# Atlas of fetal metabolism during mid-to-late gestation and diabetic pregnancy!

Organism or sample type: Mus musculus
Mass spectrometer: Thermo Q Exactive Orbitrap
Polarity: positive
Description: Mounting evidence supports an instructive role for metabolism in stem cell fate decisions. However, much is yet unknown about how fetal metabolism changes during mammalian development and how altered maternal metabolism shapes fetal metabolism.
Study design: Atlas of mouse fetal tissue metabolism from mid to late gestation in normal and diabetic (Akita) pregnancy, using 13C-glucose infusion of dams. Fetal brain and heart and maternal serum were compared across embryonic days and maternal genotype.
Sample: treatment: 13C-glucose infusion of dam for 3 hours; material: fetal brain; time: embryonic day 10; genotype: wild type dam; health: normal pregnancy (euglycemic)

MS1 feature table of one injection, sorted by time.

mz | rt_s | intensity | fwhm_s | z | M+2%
193.0938 | 288 | 1.6e5 | 73 | - | -
150.0506 | 288 | 1.4e5 | 16 | - | -
320.1796 | 288 | 9.8e4 | 25 | - | -
119.0745 | 288 | 8.3e4 | 22 | - | -
204.1996 | 288 | 7.1e4 | 19 | - | -
491.2504 | 288 | 6.8e4 | 25 | - | -
193.1537 | 288 | 6.3e4 | 16 | - | -
414.1278 | 288 | 5.8e4 | 28 | - | -
368.1464 | 288 | 5.2e4 | 22 | - | -
257.0726 | 288 | 4.0e4 | 22 | - | -
392.1461 | 291 | 1.9e5 | 34 | - | -
150.0638 | 291 | 1.8e5 | 25 | - | -
211.0677 | 291 | 1.2e5 | 25 | - | -
150.0626 | 291 | 1.1e5 | 25 | - | -
119.1031 | 291 | 1.0e5 | 34 | - | -
209.0676 | 291 | 9.8e4 | 67 | - | -
217.1171 | 291 | 9.2e4 | 44 | - | -
388.1877 | 291 | 7.4e4 | 28 | - | -
248.1070 | 291 | 7.2e4 | 25 | - | -
248.1612 | 291 | 7.1e4 | 34 | - | -
186.1593 | 291 | 6.8e4 | 25 | - | -
269.0865 | 291 | 6.4e4 | 28 | - | -
154.0435 | 291 | 3.9e4 | 19 | - | -
249.1454 | 291 | 3.7e4 | 28 | - | -
118.1037 | 294 | 3.0e5 | 34 | - | -
176.1385 | 294 | 1.5e5 | 25 | - | -
288.1899 | 294 | 8.5e4 | 25 | - | -
676.2044 | 294 | 5.9e4 | 41 | - | -
170.0414 | 294 | 5.2e4 | 13 | - | -
214.1254 | 294 | 5.0e4 | 69 | - | -
194.0215 | 294 | 4.1e4 | 12 | - | -
338.1359 | 294 | 4.1e4 | 22 | - | -
172.0393 | 294 | 3.9e4 | 12 | - | -
224.1844 | 294 | 2.5e4 | 53 | - | -
118.1212 | 297 | 2.3e5 | 31 | - | -
118.0757 | 297 | 2.2e5 | 28 | - | -
150.0515 | 297 | 1.8e5 | 19 | - | -
243.0517 | 297 | 1.5e5 | 13 | - | -
150.0085 | 297 | 8.7e4 | 28 | - | -
227.0627 | 297 | 8.4e4 | 19 | - | -
150.0659 | 297 | 8.1e4 | 28 | - | -
102.0549 | 297 | 7.1e4 | 28 | - | -
248.1922 | 297 | 7.0e4 | 28 | - | -
154.0713 | 297 | 6.3e4 | 34 | - | -
201.1950 | 297 | 5.2e4 | 22 | - | -
172.0594 | 297 | 3.0e4 | 22 | - | -
118.0943 | 301 | 2.6e5 | 28 | - | -
409.1844 | 301 | 1.9e5 | 16 | - | -
118.1893 | 301 | 1.3e5 | 28 | - | -
248.1894 | 301 | 7.8e4 | 31 | - | -
164.0909 | 301 | 7.3e4 | 79 | - | -
382.1982 | 301 | 5.5e4 | 123 | - | -
205.0855 | 301 | 5.3e4 | 59 | - | -
456.1011 | 301 | 3.8e4 | 19 | - | -
366.1851 | 301 | 3.8e4 | 25 | - | -
207.1581 | 301 | 3.7e4 | 66 | - | -
118.0518 | 303 | 3.0e5 | 31 | - | -
150.0758 | 303 | 1.1e5 | 31 | - | -
201.0861 | 303 | 1.1e5 | 34 | - | -
119.0158 | 303 | 1.0e5 | 28 | - | -
136.0420 | 303 | 7.0e4 | 28 | - | -
245.0148 | 303 | 6.5e4 | 50 | - | -
248.1032 | 303 | 6.2e4 | 34 | - | -
336.1748 | 303 | 5.1e4 | 25 | - | -
195.0869 | 303 | 4.6e4 | 69 | - | -
150.0451 | 303 | 4.6e4 | 28 | - | -
733.5513 | 303 | 3.3e4 | 50 | - | -
308.1432 | 303 | 2.9e4 | 12 | - | -
186.1229 | 303 | 2.6e4 | 44 | - | -
132.0650 | 307 | 1.8e5 | 24 | - | -
146.0593 | 307 | 1.8e5 | 25 | - | -
118.0671 | 307 | 1.7e5 | 22 | - | -
114.0547 | 307 | 1.6e5 | 28 | - | -
445.0585 | 307 | 1.3e5 | 37 | - | -
144.0801 | 307 | 1.1e5 | 22 | - | -
212.0812 | 307 | 9.9e4 | 40 | - | -
176.1273 | 307 | 9.2e4 | 63 | - | -
251.1950 | 307 | 6.7e4 | 18 | - | -
159.0909 | 307 | 6.1e4 | 31 | - | -
327.0061 | 307 | 6.1e4 | 63 | - | -
406.1795 | 307 | 4.6e4 | 34 | - | -
170.0592 | 307 | 4.5e4 | 15 | - | -
150.0701 | 307 | 4.5e4 | 31 | - | -
308.0892 | 307 | 4.1e4 | 37 | - | -
208.0911 | 307 | 2.8e4 | 15 | - | -
315.1566 | 310 | 3.1e5 | 50 | 1 | -
213.1221 | 310 | 2.9e5 | 82 | - | -
205.0810 | 310 | 2.2e5 | 28 | - | -
184.0707 | 310 | 1.8e5 | 28 | - | -
212.1289 | 310 | 1.7e5 | 25 | - | -
261.0831 | 310 | 1.3e5 | 21 | - | -
428.0783 | 310 | 7.6e4 | 15 | - | -
301.0096 | 310 | 5.9e4 | 34 | - | -
162.1116 | 310 | 5.6e4 | 37 | - | -
106.0497 | 310 | 5.5e4 | 25 | - | -
410.1218 | 310 | 5.3e4 | 18 | - | -
483.1167 | 310 | 4.6e4 | 18 | - | -
363.1397 | 310 | 4.4e4 | 34 | - | -
527.0498 | 310 | 4.0e4 | 25 | - | -
409.1348 | 310 | 3.4e4 | 22 | - | -
